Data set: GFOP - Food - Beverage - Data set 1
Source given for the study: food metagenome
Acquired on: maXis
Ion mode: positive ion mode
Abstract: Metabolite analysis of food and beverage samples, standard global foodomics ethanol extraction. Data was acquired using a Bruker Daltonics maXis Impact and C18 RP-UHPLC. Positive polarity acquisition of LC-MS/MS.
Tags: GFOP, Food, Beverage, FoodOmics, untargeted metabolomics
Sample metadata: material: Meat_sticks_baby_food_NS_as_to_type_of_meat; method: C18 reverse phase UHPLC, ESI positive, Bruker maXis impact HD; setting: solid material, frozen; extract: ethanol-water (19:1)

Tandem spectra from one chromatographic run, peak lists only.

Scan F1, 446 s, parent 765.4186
765.4175 100
636.5901 2
637.5931 1
105.0685 1
133.0864 1
664.6165 1
177.1108 1
89.0590 1
663.6173 1
762.4536 1

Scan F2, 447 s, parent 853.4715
853.4705 100
105.0709 4
177.1147 3
133.0841 2
850.5301 2
283.0182 1

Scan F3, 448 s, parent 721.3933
721.3916 100
105.0691 2
595.4734 2
133.0879 1
89.0605 1
225.1201 1
148.9965 1
135.1195 1
688.9387 1

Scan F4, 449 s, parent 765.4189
765.4186 100
636.5945 19
637.6001 16
663.6158 5

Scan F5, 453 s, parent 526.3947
184.0731 100
227.2006 53
341.3051 9
228.2038 9
185.0753 6

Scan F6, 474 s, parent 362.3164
362.3172 100
126.0659 13
139.0750 10
292.3020 5

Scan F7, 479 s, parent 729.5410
603.5341 100
604.5381 42
605.5424 10
601.5229 10
337.2765 10
629.5515 9
602.5222 7
123.1181 6
183.0421 5
95.0842 5
341.3031 5
600.4960 5
97.0993 5
267.2696 5
263.2383 5
636.5883 4
161.1347 4
726.5034 4

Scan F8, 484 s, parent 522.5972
522.5967 100
184.0734 28
104.1069 5
520.5909 3

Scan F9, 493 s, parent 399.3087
399.3081 100
175.0134 13
231.0769 5
232.0826 3

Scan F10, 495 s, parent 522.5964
522.5967 100
184.0736 12
270.3192 5
104.1069 4

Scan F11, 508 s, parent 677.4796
677.4803 100
184.0735 32
576.5098 4
577.5196 4
551.5020 2

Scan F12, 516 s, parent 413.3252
413.3240 100
337.2051 11
319.1983 4
355.2184 4

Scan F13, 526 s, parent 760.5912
662.6107 100
184.0735 44
636.5961 43
663.6093 40
298.2725 21
280.2649 14
664.6129 13
637.5959 12
644.5967 7
262.2563 6
645.6030 6
573.4863 5
638.6030 5
757.4655 5
644.5562 5
758.4882 5
263.2352 4
615.5434 4

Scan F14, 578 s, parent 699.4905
575.5043 100
576.5066 29
573.4902 28
384.3289 24
577.5199 19
401.3540 14
183.0409 11
313.2736 11
665.5975 9
263.2358 9
574.4889 9
699.4802 8
239.2372 7
385.3332 7
599.5043 7
95.0857 5
261.2195 5
603.5373 5
109.1008 5
601.5229 4
337.2733 4

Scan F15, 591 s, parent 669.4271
669.4301 100
573.4879 32
667.4037 26
261.2214 17
646.4310 13
574.4936 12
575.5010 9
313.2730 8
243.2194 7
317.2467 6
184.0757 6
646.9229 5
87.0448 5
239.2384 4
335.2592 4

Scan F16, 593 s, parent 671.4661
184.0745 100
573.4880 50
669.4296 42
669.9303 29
575.5041 17
574.4873 12
261.2195 10
577.5232 8
313.2753 7
185.0757 6
547.4306 5
671.4622 5
668.4210 5
155.0096 4
576.5109 4

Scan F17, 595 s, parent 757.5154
757.5188 100
184.0742 64
629.5471 48
662.6074 32
575.5009 24
630.5543 18
636.5928 14
755.4606 12
663.6109 11
573.4875 10
148.9973 8
631.5518 7
298.2719 7
576.5093 7
628.5330 5
658.5748 5
754.5361 5
574.4974 4
183.0438 4
263.2349 4
367.3224 3
121.0992 3

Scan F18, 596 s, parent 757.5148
757.5187 100
184.0726 44
629.5501 30
575.5034 20
662.6069 20
630.5522 13
755.4589 10
636.5935 9
183.0418 7
573.4911 7
663.6124 6
576.5087 6
754.5291 4
263.2374 4
148.9955 3
298.2740 3
337.1653 3
658.5723 3
280.2659 3
577.5182 2
664.6138 2
367.3177 2

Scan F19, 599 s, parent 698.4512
575.5037 100
698.4479 39
573.4879 36
576.5081 27
313.2725 12
574.4893 12
239.2367 11
577.5181 11
123.1172 8
263.2354 7
183.0403 7
95.0865 6
599.5031 5
261.2191 5
337.2740 5
109.0987 5
601.5216 4
603.5358 4

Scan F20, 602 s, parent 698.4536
575.5036 100
573.4891 39
576.5085 25
698.4510 19
313.2751 15
574.4929 14
577.5178 13
183.0419 10
239.2376 8
95.0860 6
599.5052 6
261.2229 6
601.5200 5
603.5335 5
121.1009 4
263.2340 4
337.2712 4
123.1173 4

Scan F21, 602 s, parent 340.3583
340.3579 100
88.0751 11
338.3411 7
184.0732 3

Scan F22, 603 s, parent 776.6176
650.6088 100
651.6138 42
773.5098 28
148.9975 21
774.5100 18
184.0729 15
651.5386 15
298.2756 14
603.5378 11
652.6132 9
632.6023 7
629.5473 6
280.2610 6
652.5361 5
262.2553 5
649.4682 5
595.4772 5
676.6216 4
335.2576 4

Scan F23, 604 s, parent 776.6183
650.6083 100
651.6139 49
773.5070 26
774.5144 16
280.2608 15
651.5306 14
652.6118 13
298.2728 12
148.9959 12
603.5334 11
184.0734 8
263.2364 8
652.5439 7
262.2509 6
676.6209 5
774.8772 5
632.6054 4
629.5606 4
447.2919 4
630.5585 4

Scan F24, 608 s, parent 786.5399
786.5396 100
662.6074 55
603.5353 39
184.0732 34
663.6089 23
604.5425 13
601.5197 9
298.2733 8
598.4888 8
597.4852 7
280.2626 6
664.6131 6
263.2383 6
337.1665 5
183.0435 5
658.5715 5
602.5175 4
599.5026 4
784.5870 4
123.1171 3
605.5397 3
341.3002 3

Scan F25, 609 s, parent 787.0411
787.0406 100
662.6090 79
603.5372 56
184.0747 46
663.6133 29
604.5401 22
601.5201 13
785.5306 13
337.1677 9
280.2651 8
298.2713 8
598.4901 7
784.5840 7
664.6127 7
602.5222 7
599.5004 5
263.2395 5
644.6010 5
597.4905 4
183.0413 4
339.1653 3
645.6010 3

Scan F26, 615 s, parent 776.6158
650.6092 100
651.6129 50
148.9959 30
651.5344 20
773.5103 18
652.6161 13
298.2716 12
774.5089 11
184.0750 10
280.2629 10
603.5359 8
262.2529 7
371.2583 6
591.5322 6
676.6301 6
632.6033 6
652.5397 6
629.5522 6
655.5688 5
263.2373 5
315.2344 5
183.0404 5

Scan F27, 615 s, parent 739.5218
148.9967 100
739.5246 60
615.5368 48
613.5148 44
597.4903 40
591.5325 27
737.5060 25
616.5361 25
611.4843 19
614.5228 19
595.4722 15
619.4716 14
617.4558 13
617.5497 12
135.1160 11
149.1297 11
598.4926 11
592.5408 10
167.0070 10
612.4653 9
261.2181 9
183.0431 9

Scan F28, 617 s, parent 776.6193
650.6099 100
651.6124 42
148.9973 30
773.5068 24
651.5375 17
298.2729 17
280.2643 15
184.0735 13
774.5143 12
652.6115 11
652.5357 11
629.5482 9
591.5337 9
262.2511 8
632.5978 7
603.5383 6
183.0386 5
167.0083 5
649.4752 4
655.5702 4
371.2625 4
315.2285 4

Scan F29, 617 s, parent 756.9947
629.5526 100
756.9928 86
630.5553 40
184.0734 22
575.5045 17
573.4919 16
755.4561 16
183.0434 13
753.5330 12
631.5605 10
627.5253 9
576.5099 8
662.6060 8
148.9957 7
261.2191 7
317.2489 7
263.2371 6
109.1017 6
337.1649 6
335.2597 5
369.3337 5
123.1163 5

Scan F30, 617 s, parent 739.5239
148.9970 100
615.5377 73
739.5234 68
597.4887 43
613.5140 38
591.5345 30
614.5215 23
737.5013 22
616.5453 21
617.5400 20
736.4729 17
617.4493 16
601.5206 15
595.4720 14
261.2225 13
355.3234 12
611.4885 12
335.2579 11
619.4738 11
167.0071 10
592.5373 10
612.4801 10

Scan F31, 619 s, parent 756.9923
629.5512 100
756.9932 84
630.5536 40
184.0740 19
575.5026 15
755.4593 14
573.4896 11
662.6066 11
183.0425 11
631.5589 10
753.5355 9
627.5317 8
576.5069 7
369.3387 7
148.9973 6
335.2601 5
123.1191 5
261.2194 5
733.4903 5
636.5887 5
135.1156 4

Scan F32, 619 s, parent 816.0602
816.0617 100
629.5516 21
630.5580 10
814.5480 8
184.0753 4
337.1012 4
603.5255 3
688.6246 2
631.5582 2
693.5872 2
505.3424 2
813.4968 1
97.0985 1
447.2929 1
686.5939 1
148.9949 1
389.2466 1

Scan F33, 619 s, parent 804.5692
676.6243 100
677.6251 55
447.2926 14
389.2500 14
298.2739 12
117.0912 12
621.4124 11
148.9991 10
157.1026 10
280.2624 10
233.1749 10
186.1248 9
678.6284 9
563.3763 9
505.3400 8
175.1321 8
677.5488 7
679.4589 7
623.5008 7
737.4976 6
445.2773 6
313.1979 6

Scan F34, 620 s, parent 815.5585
815.5607 100
629.5493 18
630.5577 8
184.0749 2
337.1052 2
447.2951 2
563.3712 2
175.1326 2
575.4993 2
813.5735 2
631.5591 2
603.5323 2
811.5926 2
369.3434 2
505.3320 1
389.2490 1
693.5829 1
686.5980 1
737.4963 1
99.0809 1
261.2192 1
448.2951 1

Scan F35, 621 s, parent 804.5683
676.6240 100
677.6285 47
505.3345 19
447.2966 19
679.4579 16
678.6295 16
117.0900 15
389.2514 14
148.9965 14
737.5038 13
175.1319 13
563.3799 13
298.2749 12
621.4162 11
280.2658 11
157.1039 9
115.0766 9
622.4260 9
313.1984 8
184.0734 7
677.5591 7
186.1219 7

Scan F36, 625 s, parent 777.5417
650.6071 100
148.9971 93
777.5410 90
651.5328 65
651.6107 54
652.5330 23
629.5497 19
655.5642 18
591.5397 18
630.5555 15
465.2363 14
298.2755 13
653.5428 10
652.6162 10
280.2641 9
167.0091 9
774.5043 8
592.5374 8
632.5962 8
184.0760 7
262.2534 7
597.4875 6

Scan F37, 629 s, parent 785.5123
785.5130 100
184.0726 42
662.6093 23
603.5347 21
656.5666 11
601.5181 11
597.4889 10
598.4880 7
604.5399 7
602.5212 7
663.6122 6
657.5684 4
599.4941 4
655.5615 4
763.0083 4
337.1647 4
762.5142 4
298.2775 3
263.2386 3
417.2450 3
280.2663 3
185.0770 3

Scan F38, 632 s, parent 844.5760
844.5809 100
655.5656 3
124.0868 2
597.4916 2
447.2891 2
505.3382 2
679.4538 2
841.5715 1
737.4870 1
630.5558 1
719.4634 1
563.3790 1
186.1316 1
656.5541 1
244.1654 1
596.4748 1
101.0692 1
467.2528 1
117.0904 1
621.4155 1
603.5399 1
448.2982 1

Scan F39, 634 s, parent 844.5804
844.5806 100
389.2483 2
656.5655 2
505.3343 2
447.2933 2
124.0879 2
679.4534 2
603.5393 2
719.4570 2
655.5643 2
597.4681 2
629.5546 1
737.4993 1
621.4148 1
720.4682 1
842.5714 1
313.1986 1
117.0895 1
148.9966 1
657.5804 1
157.1069 1
563.3730 1

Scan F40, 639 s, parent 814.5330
814.5352 100
629.5521 78
630.5535 38
631.5591 8
369.3403 5
603.5377 4
335.1495 4
417.2472 3
183.0419 3

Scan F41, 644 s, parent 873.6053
873.6017 100
629.5500 8
124.0851 5
505.3396 3
745.4778 3
630.5628 3
563.3726 2
679.4608 2
795.5381 2
575.4989 2
737.4960 2
871.6108 2
747.4815 2

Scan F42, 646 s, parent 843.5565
843.5535 100
655.5648 4
649.4169 3
591.3640 3
719.4668 3
475.2800 3
820.5527 3
87.0416 2
821.5574 2
124.0858 2
200.1237 2
841.5876 2
707.4431 2
824.5400 2
629.5459 2
821.0437 2
595.4703 2
533.3317 2
656.5642 1
597.4915 1
203.1281 1
417.2516 1

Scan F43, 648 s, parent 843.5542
843.5541 100
820.5426 3
655.5660 3
533.3298 3
649.4183 3
475.2886 2
719.4585 2
124.0874 2
200.1215 2
629.5500 2
591.3707 2
707.4564 2
417.2445 2
821.0489 2
841.5748 2
597.4891 1
87.0461 1
765.5056 1
841.0732 1
823.5381 1
125.0821 1
630.5558 1

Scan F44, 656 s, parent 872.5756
872.5742 100
87.0438 4
629.5460 3
417.2427 3
533.3312 3
475.2870 3
870.6057 3
591.3721 2
870.1085 2
765.4868 2
707.4506 2
124.0850 1
118.0852 1
766.4886 1
850.0806 1
116.0743 1
592.3778 1
200.1177 1

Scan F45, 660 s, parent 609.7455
609.7456 100
607.5264 5
280.2564 4
467.3346 3

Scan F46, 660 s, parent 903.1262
903.1240 100
901.6060 4
389.2502 2
157.1232 2
621.4225 2
622.4177 2
737.5130 2
117.0915 2
505.3338 2
563.3798 2
233.1798 1
853.5874 1
629.5524 1
186.1227 1
244.1644 1
124.0853 1

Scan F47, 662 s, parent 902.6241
902.6214 100
679.4640 3
505.3219 3
447.2913 2
737.5084 2
186.1273 2
157.1049 2
215.1476 2
899.4333 2
795.5378 2
900.1414 2
233.1718 2

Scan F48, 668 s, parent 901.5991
901.5954 100
475.2860 3
707.4442 2
533.3260 2
649.4106 2
899.6295 2
899.1137 2
87.0420 2
878.5947 2
881.5810 2
765.4999 2
591.3715 2
417.2474 1
99.0800 1
359.2002 1
200.1232 1
879.1019 1
899.4530 1
157.1205 1
629.5425 1
766.5070 1
823.5403 1

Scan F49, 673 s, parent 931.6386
931.6425 100
186.1263 2
563.3866 2
117.0909 2

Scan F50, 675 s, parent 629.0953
629.0934 100
467.3078 2
621.4289 2
135.1173 2
95.0826 2
149.1295 2
109.0985 2
173.1301 2
447.2927 2
93.0698 2
627.5369 2
351.2239 2
389.2539 1

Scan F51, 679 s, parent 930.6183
930.6172 100
649.4106 3
765.5000 3
359.1974 2
87.0441 2
707.4573 2
200.1182 2
928.6349 2
591.3720 2
533.3322 2
928.1447 2
823.5411 2
417.2445 2
229.1379 1
157.1181 1
475.2884 1
824.5527 1
708.4456 1
175.1306 1

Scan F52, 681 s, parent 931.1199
931.1189 100
707.4557 3
591.3751 2
907.6124 2
87.0459 2
200.1212 2
929.1389 2
531.3240 1
649.4132 1

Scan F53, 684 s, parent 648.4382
648.4385 100
648.1060 90
648.7747 47
647.4252 15
647.7654 13
648.6796 3

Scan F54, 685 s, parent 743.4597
743.4620 100
148.9974 82
573.4866 41
621.4849 36
599.5042 28
601.5137 17
465.2369 15
574.4924 14
619.4727 11
600.5034 11
617.5557 11
622.4857 10
183.0406 10
617.4556 9
615.5323 8
135.1151 8
487.2152 8
575.4933 7
740.5426 6
602.5240 6
467.2546 6
620.4749 6

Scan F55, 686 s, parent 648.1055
648.1061 100
409.2623 3
447.2945 3
505.3199 3
563.3687 2

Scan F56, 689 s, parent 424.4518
424.4510 100
172.1742 11

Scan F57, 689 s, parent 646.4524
447.2979 100
380.2479 77
389.2543 76
621.4158 69
632.0828 57
632.4243 53
643.7703 53
633.4274 52
505.3329 49

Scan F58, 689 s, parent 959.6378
959.6408 100
157.1220 3
99.0806 3
707.4617 2
957.6666 2
200.1220 2
957.1669 2

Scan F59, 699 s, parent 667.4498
667.4501 100
647.8703 3

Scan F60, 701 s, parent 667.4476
667.4482 100
651.4286 2
665.4359 2
496.3303 2

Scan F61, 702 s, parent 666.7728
666.7676 100
652.1012 9
467.3116 5
510.5588 5
496.3301 4

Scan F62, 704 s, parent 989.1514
989.1638 100
707.4429 3
987.1405 3

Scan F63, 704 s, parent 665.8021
663.4237 100
389.2523 70
438.2836 69
496.3330 63
663.5120 57
409.2673 53
652.0999 44
